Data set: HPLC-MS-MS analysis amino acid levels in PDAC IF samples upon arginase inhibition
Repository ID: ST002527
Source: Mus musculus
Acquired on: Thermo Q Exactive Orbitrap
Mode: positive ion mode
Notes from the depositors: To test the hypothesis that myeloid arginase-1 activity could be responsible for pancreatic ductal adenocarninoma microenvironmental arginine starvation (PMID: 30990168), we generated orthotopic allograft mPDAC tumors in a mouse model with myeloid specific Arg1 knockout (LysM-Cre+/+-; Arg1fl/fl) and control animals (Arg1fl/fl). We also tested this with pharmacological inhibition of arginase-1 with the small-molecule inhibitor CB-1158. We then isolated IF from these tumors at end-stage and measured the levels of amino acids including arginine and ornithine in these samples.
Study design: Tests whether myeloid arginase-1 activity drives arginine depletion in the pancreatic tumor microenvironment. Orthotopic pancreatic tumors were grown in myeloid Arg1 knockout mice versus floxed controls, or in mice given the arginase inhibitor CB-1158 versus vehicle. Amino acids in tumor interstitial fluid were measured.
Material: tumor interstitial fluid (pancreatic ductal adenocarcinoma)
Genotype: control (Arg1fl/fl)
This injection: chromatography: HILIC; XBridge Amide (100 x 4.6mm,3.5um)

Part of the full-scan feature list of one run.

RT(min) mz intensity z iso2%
10.92 158.012 2.8e4 - -
10.92 281.985 2.7e4 - -
10.92 444.331 2.5e4 - -
10.95 399.144 1.6e5 1 -
10.95 139.123 3.2e4 - -
10.97 132.077 3.5e4 - -
11.00 184.065 1.6e5 - -
11.00 184.102 4.2e4 - -
11.00 184.088 3.2e4 - -
11.00 170.092 2.8e4 - -
11.02 315.067 3.0e4 - -
11.02 287.252 2.8e4 - -
11.05 164.074 2.1e5 1 -
11.05 184.082 1.6e5 - -
11.05 302.243 4.6e4 - -
11.05 280.096 2.8e4 - -
11.05 207.124 2.7e4 - -
11.05 184.090 2.7e4 - -
11.05 161.128 2.6e4 - -
11.08 262.050 9.7e4 - -
11.08 324.158 4.1e4 - -
11.08 184.103 3.1e4 - -
11.08 172.119 2.8e4 - -
11.13 355.011 3.9e4 - -
11.13 180.086 2.8e4 - -
11.13 263.204 2.6e4 - -
11.16 227.223 3.1e4 - -
11.21 182.032 4.5e4 - -
11.23 123.055 7.3e5 - -
11.23 286.248 1.9e5 - -
11.23 196.878 9.0e4 - -
11.23 176.875 5.6e4 - -
11.23 274.237 2.6e4 - -
11.26 351.157 3.6e4 - -
11.26 395.195 3.2e4 - -
11.26 422.195 3.1e4 - -
11.26 367.093 2.7e4 - -
11.26 221.149 2.7e4 - -
11.28 147.078 7.3e4 - -
11.31 225.072 2.5e4 - -
